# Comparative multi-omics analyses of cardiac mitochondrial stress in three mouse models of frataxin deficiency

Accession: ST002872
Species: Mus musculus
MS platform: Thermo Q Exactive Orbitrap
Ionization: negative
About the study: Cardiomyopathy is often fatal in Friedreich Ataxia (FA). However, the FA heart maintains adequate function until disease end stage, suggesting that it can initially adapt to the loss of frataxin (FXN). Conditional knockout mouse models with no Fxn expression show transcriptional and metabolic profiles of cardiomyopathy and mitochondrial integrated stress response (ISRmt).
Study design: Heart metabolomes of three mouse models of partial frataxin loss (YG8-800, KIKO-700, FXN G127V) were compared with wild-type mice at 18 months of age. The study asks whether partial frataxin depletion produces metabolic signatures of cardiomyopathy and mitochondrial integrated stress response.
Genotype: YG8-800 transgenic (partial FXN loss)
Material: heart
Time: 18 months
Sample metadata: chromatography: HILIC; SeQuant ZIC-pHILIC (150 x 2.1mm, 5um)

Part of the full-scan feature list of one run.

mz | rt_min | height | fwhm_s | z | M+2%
293.176 | 8.78 | 2.6e4 | 15 | - | -
381.224 | 8.80 | 2.9e5 | 10 | 1 | -
542.329 | 8.80 | 1.5e5 | 9 | 1 | -
89.022 | 8.80 | 1.3e5 | 36 | - | -
379.245 | 8.80 | 1.1e5 | 11 | 1 | -
124.999 | 8.80 | 7.9e4 | 25 | - | -
112.988 | 8.80 | 6.7e4 | 21 | - | -
99.045 | 8.80 | 6.6e4 | 16 | - | -
217.119 | 8.80 | 6.3e4 | 10 | - | -
250.129 | 8.80 | 5.6e4 | 13 | - | -
184.061 | 8.80 | 5.2e4 | 17 | - | -
463.227 | 8.80 | 4.1e4 | 12 | - | -
221.117 | 8.80 | 3.8e4 | 7 | - | -
303.125 | 8.80 | 3.4e4 | 16 | - | -
149.989 | 8.80 | 3.2e4 | 89 | - | -
622.353 | 8.80 | 3.2e4 | 7 | - | -
154.026 | 8.80 | 3.1e4 | 107 | - | -
173.056 | 8.80 | 3.0e4 | 14 | - | -
154.062 | 8.80 | 2.8e4 | 16 | - | -
341.219 | 8.80 | 2.3e4 | 9 | - | -
190.036 | 8.83 | 2.1e5 | 16 | - | -
201.088 | 8.83 | 1.7e5 | 10 | - | -
540.350 | 8.83 | 1.3e5 | 9 | 1 | -
182.013 | 8.83 | 1.2e5 | 7 | - | -
144.103 | 8.83 | 8.7e4 | 10 | - | -
262.129 | 8.83 | 4.2e4 | 10 | - | -
222.098 | 8.83 | 4.1e4 | 10 | - | -
345.093 | 8.83 | 2.8e4 | 12 | - | -
225.038 | 8.83 | 2.6e4 | 7 | - | -
194.095 | 8.83 | 2.6e4 | 9 | - | -
183.027 | 8.85 | 1.9e5 | 17 | - | -
187.072 | 8.85 | 1.3e5 | 16 | - | -
263.097 | 8.85 | 9.8e4 | 6 | - | -
118.051 | 8.85 | 8.1e4 | 14 | - | -
130.014 | 8.85 | 6.9e4 | 18 | - | -
276.054 | 8.85 | 2.7e4 | 9 | - | -
238.093 | 8.85 | 2.5e4 | 9 | - | -
94.980 | 8.87 | 1.6e5 | 14 | - | -
281.108 | 8.87 | 1.1e5 | 7 | - | -
208.119 | 8.87 | 8.0e4 | 6 | - | -
